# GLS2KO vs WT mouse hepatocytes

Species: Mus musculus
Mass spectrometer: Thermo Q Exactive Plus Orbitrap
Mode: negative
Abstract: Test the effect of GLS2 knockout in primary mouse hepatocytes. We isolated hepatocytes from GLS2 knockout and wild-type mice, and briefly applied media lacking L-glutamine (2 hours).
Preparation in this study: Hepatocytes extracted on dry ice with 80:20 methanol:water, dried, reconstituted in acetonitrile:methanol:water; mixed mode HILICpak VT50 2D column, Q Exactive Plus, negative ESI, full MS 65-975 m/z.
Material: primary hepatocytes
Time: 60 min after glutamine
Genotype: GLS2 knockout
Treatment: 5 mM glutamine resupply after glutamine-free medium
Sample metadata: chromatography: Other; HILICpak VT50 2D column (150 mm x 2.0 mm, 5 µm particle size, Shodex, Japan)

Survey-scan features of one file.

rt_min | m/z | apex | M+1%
1.70 | 801.3529 | 1.2e5 | -
1.70 | 356.9408 | 8.0e4 | -
1.70 | 119.0363 | 7.9e4 | -
1.70 | 424.9284 | 6.1e4 | -
1.70 | 558.8884 | 5.9e4 | -
1.70 | 762.8541 | 4.9e4 | -
1.70 | 152.9918 | 4.7e4 | -
1.70 | 626.8770 | 4.5e4 | -
1.70 | 490.8996 | 4.2e4 | -
1.70 | 119.0251 | 2.9e4 | -
1.71 | 113.5712 | 1.7e5 | -
1.71 | 112.4045 | 1.6e5 | -
1.71 | 317.5253 | 1.2e5 | -
1.71 | 288.9530 | 8.0e4 | -
1.71 | 180.7240 | 7.3e4 | -
1.71 | 385.7083 | 6.7e4 | -
1.71 | 453.9091 | 4.8e4 | -
1.71 | 492.9154 | 4.4e4 | -
1.71 | 247.0640 | 3.8e4 | -
1.71 | 250.8788 | 3.6e4 | -
1.71 | 830.8401 | 3.4e4 | -
1.71 | 319.7058 | 3.1e4 | -
1.71 | 522.1264 | 3.0e4 | -
1.74 | 248.5611 | 6.5e4 | -
1.74 | 316.3745 | 4.5e4 | -
1.74 | 220.9657 | 3.9e4 | -
1.74 | 180.7256 | 3.3e4 | -
1.74 | 152.9782 | 3.2e4 | -
1.75 | 113.0245 | 8.7e4 | -
1.77 | 113.0032 | 6.6e4 | -
1.78 | 112.9982 | 3.9e4 | -
1.78 | 112.9978 | 3.7e4 | -
1.78 | 125.0357 | 3.5e4 | -
1.80 | 143.0363 | 5.0e4 | -
1.81 | 113.1088 | 9.3e4 | -
1.81 | 119.0363 | 5.7e4 | -
1.83 | 193.9109 | 4.5e4 | -
1.84 | 112.9466 | 8.1e4 | -
1.86 | 112.9710 | 4.3e4 | -
1.87 | 112.8636 | 1.5e5 | -
1.89 | 87.0200 | 9.0e4 | -
1.90 | 112.9690 | 5.6e4 | -
1.90 | 143.0363 | 5.4e4 | -
1.90 | 147.0676 | 3.6e4 | -
1.92 | 112.9682 | 4.8e4 | -
1.92 | 113.0033 | 4.1e4 | -
1.93 | 102.0561 | 1.3e5 | -
1.93 | 673.8669 | 8.4e4 | -
1.93 | 809.8400 | 6.2e4 | -
1.93 | 782.8327 | 6.2e4 | 29
1.93 | 850.8202 | 5.7e4 | -
1.93 | 910.8194 | 5.1e4 | -
1.93 | 714.8443 | 4.1e4 | -
1.93 | 105.0458 | 4.0e4 | -
1.93 | 664.8740 | 3.5e4 | -
1.93 | 840.7887 | 3.2e4 | -
1.93 | 825.8132 | 3.2e4 | -
1.93 | 758.8248 | 3.0e4 | -
1.93 | 884.8131 | 3.0e4 | -
1.95 | 113.0024 | 5.6e4 | -
1.98 | 126.7586 | 2.3e5 | -
1.98 | 688.8367 | 2.0e5 | -
1.98 | 756.8255 | 2.0e5 | 13
1.98 | 248.5584 | 8.4e4 | -
1.98 | 892.8001 | 6.9e4 | -
1.98 | 316.3708 | 5.3e4 | -
1.98 | 772.7991 | 4.4e4 | -
1.98 | 180.7239 | 4.1e4 | -
1.99 | 620.8482 | 2.6e5 | 13
1.99 | 127.0510 | 2.4e5 | -
1.99 | 249.3618 | 8.6e4 | -
1.99 | 317.5248 | 5.6e4 | -
1.99 | 670.8062 | 5.4e4 | -
1.99 | 265.9377 | 5.3e4 | -
1.99 | 442.8945 | 3.1e4 | -
1.99 | 690.8349 | 3.1e4 | -
1.99 | 742.8475 | 3.1e4 | -
1.99 | 649.9916 | 2.9e4 | -
2.00 | 112.8636 | 1.5e5 | -
2.02 | 144.0315 | 3.5e4 | -
2.03 | 602.8179 | 9.2e4 | -
2.03 | 446.0273 | 8.1e4 | -
2.03 | 482.9336 | 5.4e4 | -
2.03 | 636.8217 | 4.8e4 | -
2.03 | 112.9693 | 4.4e4 | -
2.03 | 568.8333 | 4.3e4 | -
2.03 | 704.8108 | 4.2e4 | -
2.03 | 550.9204 | 4.0e4 | -
2.03 | 738.7946 | 3.7e4 | -
2.03 | 430.9201 | 3.7e4 | -
2.03 | 566.8958 | 3.3e4 | -
2.03 | 374.9070 | 3.2e4 | -
2.03 | 754.7707 | 3.2e4 | -
2.03 | 622.8466 | 3.2e4 | -
2.05 | 534.8290 | 2.1e5 | -
2.05 | 333.9255 | 8.7e4 | -
2.05 | 618.7936 | 8.0e4 | -
2.05 | 514.0144 | 6.7e4 | -
2.05 | 686.7826 | 5.6e4 | -
2.05 | 362.9328 | 4.4e4 | -
2.05 | 582.0027 | 4.3e4 | -
2.05 | 554.8566 | 4.3e4 | -
2.05 | 486.8686 | 4.2e4 | -
2.05 | 126.9244 | 3.8e4 | -
2.05 | 462.0010 | 3.8e4 | -
2.05 | 553.8607 | 3.7e4 | -
2.05 | 104.0255 | 3.3e4 | -
2.06 | 112.9685 | 5.2e4 | -
2.08 | 566.7785 | 3.7e4 | -
2.12 | 157.0520 | 6.7e4 | -
2.12 | 253.8095 | 4.2e4 | -
2.12 | 126.9514 | 3.9e4 | -
2.12 | 350.8942 | 3.4e4 | -
2.14 | 466.8425 | 2.4e5 | -
2.14 | 348.8962 | 2.4e5 | -
2.14 | 292.7733 | 2.3e5 | -
2.14 | 134.0472 | 1.8e5 | -
2.14 | 414.8292 | 1.8e5 | -
2.14 | 310.0523 | 1.7e5 | -
2.14 | 113.0355 | 1.6e5 | -
2.14 | 210.8664 | 1.6e5 | -
2.14 | 278.9711 | 1.6e5 | -
2.14 | 355.9383 | 1.5e5 | -
2.14 | 482.8165 | 1.4e5 | -
2.14 | 170.0435 | 1.4e5 | -
2.14 | 120.0567 | 1.3e5 | -
2.14 | 224.9031 | 1.3e5 | -
2.14 | 280.9084 | 1.3e5 | -
2.14 | 91.0302 | 1.3e5 | -
2.14 | 346.9588 | 1.3e5 | -
2.14 | 93.0288 | 1.2e5 | 14
2.14 | 112.0517 | 1.2e5 | -
2.14 | 266.9325 | 1.2e5 | -
2.14 | 278.8538 | 1.1e5 | -
2.14 | 210.9837 | 1.0e5 | -
2.14 | 550.8027 | 9.6e4 | -
2.14 | 124.0517 | 9.5e4 | -
2.14 | 378.0400 | 9.4e4 | -
2.14 | 103.0150 | 9.0e4 | -
2.14 | 124.0279 | 8.3e4 | -
2.14 | 414.9465 | 7.6e4 | -
2.14 | 171.0276 | 7.6e4 | -
2.14 | 133.0520 | 7.4e4 | -
2.14 | 104.9539 | 7.3e4 | -
2.14 | 346.8417 | 7.2e4 | -
2.14 | 158.0473 | 6.9e4 | -
2.14 | 306.9193 | 6.6e4 | -
2.14 | 129.9758 | 6.3e4 | -
2.14 | 169.0119 | 6.0e4 | -
2.14 | 140.0466 | 5.7e4 | -
2.14 | 238.9318 | 5.7e4 | -
2.14 | 88.0404 | 4.8e4 | -
2.14 | 145.0520 | 4.4e4 | -
2.14 | 435.0792 | 4.4e4 | -
2.14 | 418.8817 | 4.4e4 | -
2.14 | 500.8445 | 4.3e4 | -
2.14 | 394.0141 | 4.3e4 | -
2.14 | 240.0855 | 4.3e4 | -
2.14 | 166.9366 | 4.1e4 | -
2.14 | 184.8637 | 4.1e4 | -
2.14 | 198.0749 | 3.9e4 | -
2.14 | 172.0630 | 3.7e4 | -
2.14 | 96.0330 | 3.7e4 | -
2.14 | 121.0521 | 3.7e4 | -
2.14 | 498.9074 | 3.6e4 | -
2.14 | 498.7902 | 3.5e4 | -
2.14 | 66.0097 | 3.4e4 | -
2.14 | 432.8575 | 3.0e4 | -
2.15 | 102.9569 | 1.7e5 | -
2.15 | 116.0254 | 1.3e5 | -
2.15 | 131.0362 | 1.1e5 | -
2.15 | 82.0299 | 9.7e4 | -
2.15 | 115.0514 | 5.0e4 | -
2.15 | 144.0567 | 4.3e4 | -
2.15 | 126.5564 | 4.0e4 | -
2.15 | 181.2218 | 3.7e4 | -
2.15 | 92.1156 | 3.6e4 | -
2.15 | 195.1705 | 3.6e4 | -
2.15 | 93.0224 | 2.9e4 | -
2.16 | 74.0248 | 5.8e4 | -
2.16 | 114.0560 | 5.0e4 | -
2.16 | 134.0724 | 3.2e4 | -
2.18 | 187.1089 | 1.5e5 | -
2.18 | 540.3307 | 1.2e5 | -
2.18 | 228.9941 | 1.0e5 | -
2.18 | 135.0452 | 9.7e4 | -
2.18 | 151.0401 | 7.6e4 | -
2.18 | 82.0411 | 6.7e4 | -
2.18 | 121.9996 | 6.5e4 | -
2.18 | 357.9176 | 6.4e4 | -
2.18 | 339.2335 | 6.3e4 | 27
2.18 | 97.0407 | 6.1e4 | -
2.18 | 738.5124 | 4.8e4 | -
2.18 | 152.0717 | 4.7e4 | -
2.18 | 208.0980 | 4.4e4 | -
2.18 | 105.0458 | 3.7e4 | -
2.18 | 171.0678 | 3.5e4 | -
2.18 | 830.4986 | 3.2e4 | -
2.18 | 132.9917 | 3.2e4 | -
2.18 | 747.5214 | 3.2e4 | -
2.18 | 564.3326 | 3.2e4 | -
2.18 | 745.5061 | 3.2e4 | -
2.19 | 149.9945 | 2.3e5 | -
2.19 | 144.0455 | 9.9e4 | -
2.19 | 250.1449 | 7.2e4 | -
2.19 | 68.9958 | 3.1e4 | -
2.21 | 724.8761 | 2.5e5 | -
2.21 | 792.8653 | 1.3e5 | -
2.21 | 876.8273 | 7.1e4 | -
2.21 | 112.4046 | 6.6e4 | -
2.21 | 113.5711 | 6.5e4 | -
2.21 | 127.6020 | 6.0e4 | -
2.21 | 126.2136 | 6.0e4 | -
2.21 | 892.8007 | 5.6e4 | -
2.21 | 944.8157 | 3.5e4 | -
2.21 | 522.9147 | 3.2e4 | -
2.21 | 706.8579 | 3.1e4 | -
2.24 | 113.0245 | 3.2e4 | -
2.28 | 126.7598 | 6.9e4 | -
2.31 | 112.8629 | 1.5e5 | -
2.31 | 303.2331 | 1.2e5 | 21
2.31 | 157.0520 | 4.0e4 | -
2.34 | 121.0296 | 1.2e5 | 8
2.34 | 143.0363 | 5.0e4 | -
2.35 | 301.2174 | 7.2e4 | 23
2.35 | 109.0044 | 4.2e4 | -
2.37 | 126.8840 | 4.2e4 | -
2.38 | 114.9899 | 1.7e5 | -
2.38 | 281.2486 | 6.7e4 | 19
2.38 | 283.2643 | 4.6e4 | -
2.38 | 325.1845 | 4.1e4 | -
2.38 | 126.8588 | 3.6e4 | -
2.38 | 151.0149 | 3.3e4 | -
2.40 | 279.2330 | 1.1e5 | -
2.40 | 126.8860 | 3.4e4 | -
2.43 | 126.8849 | 4.8e4 | -
2.44 | 126.9246 | 4.3e4 | -
2.47 | 311.1688 | 4.0e4 | 27
2.49 | 113.0356 | 9.4e4 | -
2.50 | 157.0519 | 4.5e4 | -
2.51 | 255.2330 | 6.4e4 | 20
2.56 | 126.9244 | 3.5e4 | -
2.57 | 126.7591 | 1.9e5 | -
2.57 | 113.0356 | 1.1e5 | -
2.57 | 126.8850 | 7.3e4 | -
2.57 | 126.9255 | 6.3e4 | -
2.57 | 126.2139 | 5.8e4 | -
2.57 | 112.9689 | 3.7e4 | -
2.57 | 113.0030 | 3.2e4 | -
2.59 | 157.0520 | 4.3e4 | -
2.60 | 112.8631 | 9.4e4 | -
2.60 | 103.0150 | 8.3e4 | -
2.60 | 144.0315 | 3.1e4 | -
2.62 | 82.0299 | 8.2e4 | -
2.62 | 133.0520 | 4.0e4 | -
2.63 | 126.8581 | 4.4e4 | -
2.69 | 127.0514 | 1.8e5 | -
2.69 | 126.7584 | 1.1e5 | -
2.73 | 362.7147 | 1.1e5 | -
2.73 | 524.2781 | 6.2e4 | 28
2.73 | 157.0520 | 4.2e4 | -
2.75 | 112.8626 | 1.1e5 | -
2.75 | 127.6024 | 6.2e4 | -
2.76 | 126.2133 | 6.1e4 | -
2.76 | 121.0295 | 3.4e4 | -
2.79 | 480.3099 | 2.2e5 | 22
2.79 | 360.7150 | 1.3e5 | -
2.79 | 158.0472 | 4.3e4 | -
2.79 | 133.0519 | 4.2e4 | -
2.79 | 548.2965 | 3.5e4 | 24
2.81 | 885.5551 | 8.9e4 | 54
2.81 | 126.8579 | 5.0e4 | -
2.81 | 126.8843 | 4.7e4 | -
2.81 | 500.2785 | 4.5e4 | 35
2.81 | 126.7593 | 4.4e4 | -
2.81 | 478.2945 | 3.8e4 | -
2.85 | 126.9243 | 4.2e4 | -
2.87 | 126.9254 | 4.9e4 | -
2.93 | 126.2139 | 5.7e4 | -
2.93 | 127.6016 | 5.3e4 | -
2.93 | 295.2280 | 4.5e4 | 29
2.93 | 857.5245 | 4.1e4 | 50
2.93 | 520.2654 | 3.7e4 | -
2.93 | 158.0472 | 3.3e4 | -
2.94 | 452.2787 | 2.5e5 | 20
2.94 | 127.0523 | 8.1e4 | -
2.94 | 126.9253 | 4.9e4 | -
2.94 | 68.9957 | 3.2e4 | -
2.94 | 311.2229 | 2.9e4 | -
2.97 | 113.1083 | 1.1e5 | -
2.97 | 112.8627 | 9.6e4 | -
2.97 | 157.0520 | 4.1e4 | -
3.01 | 113.0356 | 1.1e5 | -
3.01 | 126.9256 | 4.3e4 | -
3.03 | 126.8846 | 6.6e4 | -
3.03 | 126.9244 | 5.7e4 | -
3.04 | 158.0472 | 3.6e4 | -
3.06 | 157.0519 | 3.9e4 | -
3.06 | 105.0458 | 3.3e4 | -
3.07 | 126.8852 | 5.5e4 | -
3.09 | 127.0518 | 2.2e5 | -
3.09 | 127.6018 | 8.0e4 | -
3.09 | 126.2139 | 7.8e4 | -
3.09 | 133.0520 | 5.1e4 | -
3.09 | 112.8635 | 4.9e4 | -
3.09 | 121.0295 | 3.4e4 | -
3.10 | 138.0196 | 1.0e5 | -
3.13 | 126.8583 | 5.0e4 | -
3.19 | 158.0472 | 3.9e4 | -
3.20 | 126.8842 | 3.5e4 | -
3.25 | 126.7598 | 1.3e5 | -
3.25 | 126.2132 | 6.9e4 | -
3.25 | 158.0472 | 4.2e4 | -
3.26 | 128.9595 | 1.2e5 | -
3.26 | 144.0315 | 3.0e4 | -
3.28 | 112.8628 | 7.4e4 | -
3.29 | 133.0520 | 4.0e4 | -
3.32 | 126.7599 | 1.3e5 | -
3.32 | 113.1083 | 7.8e4 | -
3.32 | 328.9101 | 4.4e4 | -
3.34 | 103.0150 | 8.3e4 | -
3.34 | 126.2133 | 6.6e4 | -
3.34 | 126.5563 | 4.9e4 | -
3.34 | 127.2544 | 3.4e4 | -
3.35 | 127.0518 | 2.1e5 | -
3.35 | 113.0357 | 1.1e5 | -
3.35 | 126.9249 | 4.7e4 | -
3.38 | 158.0472 | 3.7e4 | -
3.44 | 126.2139 | 7.2e4 | -
3.44 | 105.0458 | 3.0e4 | -
3.44 | 370.9128 | 2.9e4 | -
3.47 | 254.8173 | 4.6e4 | -
3.51 | 157.0519 | 4.6e4 | -
3.53 | 126.8589 | 3.6e4 | -
3.54 | 128.9595 | 1.3e5 | -
3.56 | 126.8847 | 6.4e4 | -
3.56 | 144.0314 | 2.9e4 | -
3.57 | 126.9252 | 7.3e4 | -
3.58 | 121.0295 | 3.4e4 | -
3.60 | 126.5563 | 3.9e4 | -
3.61 | 113.1083 | 7.6e4 | -
3.61 | 277.2700 | 3.2e4 | -
3.61 | 85.0844 | 3.1e4 | -
3.63 | 134.0472 | 1.8e5 | -
3.63 | 116.0255 | 1.2e5 | -
3.63 | 127.0522 | 1.1e5 | -
3.63 | 127.6019 | 7.6e4 | -
3.63 | 126.2134 | 7.5e4 | -
3.63 | 112.8627 | 6.5e4 | -
3.63 | 370.9750 | 3.6e4 | -
3.63 | 84.9241 | 3.1e4 | -
3.64 | 243.0622 | 6.9e4 | -
3.64 | 133.0519 | 4.6e4 | -
3.64 | 105.0458 | 2.9e4 | -
3.66 | 126.7600 | 8.5e4 | -
3.66 | 157.0520 | 5.0e4 | -
3.66 | 129.0555 | 3.9e4 | -
3.66 | 144.0315 | 3.0e4 | -
3.69 | 126.8844 | 3.7e4 | -
3.75 | 133.0519 | 4.7e4 | -
3.75 | 158.0472 | 4.1e4 | -
3.76 | 91.0302 | 9.2e4 | -
3.76 | 82.0299 | 8.5e4 | -
3.80 | 82.0299 | 7.9e4 | -
3.83 | 116.9346 | 1.0e5 | -
3.83 | 127.0520 | 7.3e4 | -
3.83 | 158.0473 | 3.8e4 | -
3.83 | 264.8172 | 3.0e4 | -
3.85 | 126.7589 | 2.4e5 | -
3.85 | 231.1238 | 3.0e4 | -
3.85 | 127.2548 | 2.9e4 | -
3.89 | 126.9253 | 5.5e4 | -
3.91 | 126.8848 | 5.6e4 | -
3.91 | 183.0047 | 5.5e4 | -
3.94 | 133.0519 | 5.0e4 | -
3.94 | 126.8580 | 4.6e4 | -
3.95 | 124.0279 | 5.1e4 | -
3.95 | 158.0472 | 4.5e4 | -
3.95 | 126.9244 | 4.5e4 | -
3.95 | 105.0458 | 3.2e4 | -
3.97 | 82.0299 | 1.1e5 | -
3.97 | 103.0150 | 9.7e4 | -
3.97 | 91.0302 | 9.1e4 | -
3.97 | 82.0411 | 7.6e4 | -
3.97 | 74.0248 | 5.0e4 | -
3.97 | 157.0520 | 4.3e4 | -
3.99 | 84.9512 | 9.1e4 | -
4.01 | 126.2131 | 5.6e4 | -
4.01 | 126.8851 | 5.3e4 | -
4.01 | 126.8587 | 4.8e4 | -
4.01 | 370.0890 | 3.6e4 | -
4.01 | 126.9259 | 3.6e4 | -
4.02 | 126.9239 | 3.0e4 | -
4.04 | 82.9542 | 2.1e5 | -
4.05 | 126.9251 | 7.5e4 | -
4.05 | 232.8484 | 4.9e4 | -
4.05 | 133.0519 | 4.7e4 | -
4.05 | 121.0295 | 3.5e4 | -
4.10 | 126.7599 | 9.3e4 | -
4.14 | 127.0522 | 7.6e4 | -
